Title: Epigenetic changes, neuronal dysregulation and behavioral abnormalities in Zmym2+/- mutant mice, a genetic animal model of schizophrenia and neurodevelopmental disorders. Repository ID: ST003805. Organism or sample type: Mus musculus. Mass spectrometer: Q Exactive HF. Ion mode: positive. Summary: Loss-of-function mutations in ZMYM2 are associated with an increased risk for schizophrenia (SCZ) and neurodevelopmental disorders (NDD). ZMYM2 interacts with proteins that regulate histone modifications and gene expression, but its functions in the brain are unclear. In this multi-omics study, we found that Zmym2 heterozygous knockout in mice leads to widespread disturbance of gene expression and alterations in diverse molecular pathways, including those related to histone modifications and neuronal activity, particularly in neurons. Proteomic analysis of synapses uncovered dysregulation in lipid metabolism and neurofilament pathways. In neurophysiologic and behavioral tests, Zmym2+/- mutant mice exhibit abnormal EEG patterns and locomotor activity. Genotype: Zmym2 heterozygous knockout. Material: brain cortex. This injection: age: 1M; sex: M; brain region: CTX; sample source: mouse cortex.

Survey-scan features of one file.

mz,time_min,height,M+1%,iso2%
184.073,13.76,8.4e5,-,-
118.086,13.76,8.1e5,-,-
74.096,13.78,1.1e6,-,-
118.086,13.78,8.4e5,-,-
216.085,13.79,5.5e5,-,-
146.165,13.79,3.2e6,0,-
167.013,13.79,5.0e5,-,-
100.076,13.80,2.1e6,-,-
125.987,13.81,9.7e5,-,-
141.000,13.81,2.5e5,-,-
118.086,13.81,8.7e5,-,-
74.096,13.81,1.1e6,-,-
114.066,13.81,3.7e5,-,-
125.987,13.84,9.8e5,-,-
141.000,13.85,2.5e5,-,-
125.987,13.85,9.5e5,-,-
146.165,13.87,2.9e6,-,-
100.076,13.87,2.0e6,-,-
118.065,13.88,2.4e5,-,-
146.165,13.88,3.4e6,-,-
184.073,13.88,7.4e5,-,-
124.087,13.88,5.0e5,-,-
84.044,13.88,2.3e5,-,-
141.000,13.88,2.6e5,-,-
100.076,13.89,2.0e6,-,-
74.096,13.90,1.1e6,-,-
125.987,13.90,9.3e5,-,-
118.086,13.92,8.2e5,-,-
158.027,13.92,5.9e5,-,-
118.065,13.92,2.7e5,-,-
100.076,13.94,2.1e6,-,-
146.165,13.94,3.1e6,-,-
129.103,13.94,2.8e5,7,-
84.960,13.95,2.7e5,-,-
74.096,13.95,1.1e6,-,-
118.065,13.96,2.5e5,-,-
182.985,13.97,7.8e5,-,-
184.074,13.97,7.0e5,-,-
216.085,13.97,5.6e5,-,-
124.087,13.97,5.0e5,-,-
146.165,13.98,3.1e6,-,-
247.167,13.98,5.9e5,-,-
100.076,13.99,2.1e6,-,-
118.065,13.99,2.6e5,-,-
146.165,14.00,2.8e6,-,-
141.959,14.02,7.0e5,-,-
100.076,14.04,2.0e6,-,-
184.074,14.05,5.8e5,-,-
125.987,14.05,9.7e5,-,-
141.001,14.05,2.6e5,-,-
216.085,14.07,5.5e5,-,-
100.076,14.07,2.0e6,-,-
146.165,14.08,2.4e6,8,-
182.985,14.09,8.4e5,-,-
118.087,14.09,8.3e5,-,-
74.097,14.10,1.1e6,-,-
125.987,14.13,9.0e5,-,-
118.065,14.13,2.5e5,-,-
141.001,14.13,2.7e5,-,-
100.076,14.13,2.0e6,-,-
74.097,14.13,1.1e6,-,-
118.087,14.13,8.5e5,-,-
125.987,14.14,9.7e5,-,-
247.167,14.14,5.5e5,-,-
100.076,14.14,2.0e6,-,-
141.000,14.14,2.5e5,-,-
125.987,14.15,1.0e6,-,-
182.985,14.16,8.4e5,-,-
141.959,14.17,7.2e5,-,-
141.001,14.18,2.6e5,-,-
100.076,14.19,1.9e6,-,-
74.097,14.19,1.0e6,-,-
125.987,14.19,9.2e5,-,-
74.097,14.20,1.1e6,-,-
124.087,14.20,4.7e5,-,-
100.076,14.21,2.0e6,-,-
141.959,14.22,7.2e5,-,-
125.987,14.22,9.2e5,-,-
216.086,14.22,5.6e5,-,-
182.985,14.24,9.0e5,-,-
141.959,14.24,7.1e5,-,-
100.076,14.24,2.1e6,-,-
146.165,14.27,2.7e6,0,-
114.067,14.27,4.0e5,-,-
198.185,14.27,1.6e6,14,-
124.087,14.27,5.0e5,-,-
146.165,14.28,2.4e6,9,-
100.076,14.28,2.1e6,-,-
125.987,14.28,9.8e5,-,-
167.013,14.28,5.2e5,-,-
118.065,14.28,2.6e5,-,-
74.097,14.29,1.1e6,-,-
146.165,14.29,2.5e6,-,-
141.001,14.29,2.7e5,-,-
84.960,14.29,2.7e5,-,-
84.044,14.29,2.3e5,-,-
100.076,14.31,2.1e6,-,-
141.959,14.31,7.8e5,-,-
125.987,14.34,9.4e5,-,-
141.959,14.34,7.9e5,-,-
182.985,14.34,9.2e5,-,-
124.087,14.37,5.1e5,-,-
118.065,14.38,2.6e5,-,-
141.959,14.40,7.9e5,-,-
141.001,14.40,2.8e5,-,-
146.165,14.41,2.4e6,-,-
74.097,14.41,1.1e6,-,-
118.087,14.41,8.7e5,-,-
141.959,14.42,8.1e5,-,-
146.165,14.42,2.4e6,-,-
182.985,14.43,9.6e5,-,-
125.987,14.43,9.6e5,-,-
74.097,14.44,1.1e6,-,-
118.065,14.44,2.6e5,-,-
141.001,14.44,2.6e5,-,-
118.087,14.46,8.2e5,-,-
100.076,14.46,2.1e6,-,-
125.987,14.47,9.5e5,-,-
141.959,14.47,8.3e5,-,-
216.085,14.47,5.7e5,-,-
146.165,14.48,2.3e6,-,-
84.960,14.48,2.6e5,-,-
182.985,14.49,9.7e5,-,-
146.165,14.49,2.3e6,-,-
118.087,14.49,8.3e5,-,-
100.076,14.51,2.0e6,-,-
231.116,14.51,6.8e5,-,-
141.001,14.51,2.8e5,-,-
167.013,14.54,5.1e5,-,-
74.097,14.55,1.1e6,-,-
124.087,14.56,4.9e5,-,-
146.165,14.56,2.4e6,-,-
125.987,14.56,9.7e5,-,-
247.167,14.56,5.8e5,-,-
114.067,14.57,3.9e5,-,-
158.027,14.58,5.9e5,-,-
74.096,14.58,1.1e6,-,-
216.085,14.58,5.6e5,-,-
141.000,14.58,2.5e5,-,-
118.087,14.59,8.8e5,-,-
247.167,14.59,5.7e5,-,-
124.087,14.59,4.8e5,-,-
118.065,14.59,2.6e5,-,-
100.076,14.61,2.1e6,-,-
125.987,14.61,9.6e5,-,-
141.001,14.61,2.7e5,-,-
118.065,14.63,2.6e5,-,-
74.096,14.64,1.1e6,-,-
125.987,14.66,9.6e5,-,-
216.085,14.66,5.4e5,-,-
118.065,14.67,2.6e5,-,-
74.097,14.69,1.1e6,-,-
216.085,14.69,5.2e5,-,-
146.165,14.69,2.1e6,-,-
124.087,14.69,4.7e5,-,-
100.076,14.70,2.0e6,-,-
118.065,14.71,2.5e5,-,-
146.165,14.72,2.3e6,-,-
100.076,14.73,2.1e6,-,-
74.097,14.73,1.2e6,-,-
118.065,14.73,2.7e5,-,-
118.087,14.75,8.8e5,-,-
216.085,14.75,5.6e5,-,-
146.165,14.76,2.1e6,-,-
125.987,14.76,9.9e5,-,-
141.001,14.78,2.7e5,-,-
182.985,14.79,1.1e6,-,-
141.959,14.79,9.6e5,-,-
124.087,14.79,4.8e5,-,-
100.076,14.81,2.1e6,-,-
74.097,14.81,1.1e6,-,-
84.960,14.81,2.7e5,-,-
118.065,14.81,2.6e5,-,-
146.165,14.81,2.0e6,-,-
125.987,14.81,9.7e5,-,-
114.067,14.81,4.5e5,-,-
118.065,14.83,2.6e5,-,-
132.102,14.84,2.3e5,-,-
216.085,14.85,5.5e5,-,-
182.985,14.87,1.2e6,-,-
118.065,14.87,2.3e5,-,-
125.987,14.87,9.9e5,-,-
124.087,14.88,4.9e5,-,-
74.097,14.88,1.1e6,-,-
141.001,14.88,2.5e5,-,-
100.076,14.89,2.1e6,-,-
74.097,14.90,1.2e6,-,-
100.076,14.91,2.1e6,-,-
118.065,14.93,2.6e5,-,-
141.000,14.93,2.5e5,-,-
74.097,14.95,1.0e6,-,-
100.076,14.96,2.0e6,-,-
141.959,14.96,9.6e5,-,-
216.085,14.96,5.7e5,-,-
74.097,14.96,1.1e6,-,-
141.001,14.96,2.7e5,-,-
100.076,14.99,2.0e6,-,-
146.165,14.99,1.9e6,-,-
125.987,14.99,9.6e5,-,-
118.087,14.99,8.4e5,-,-
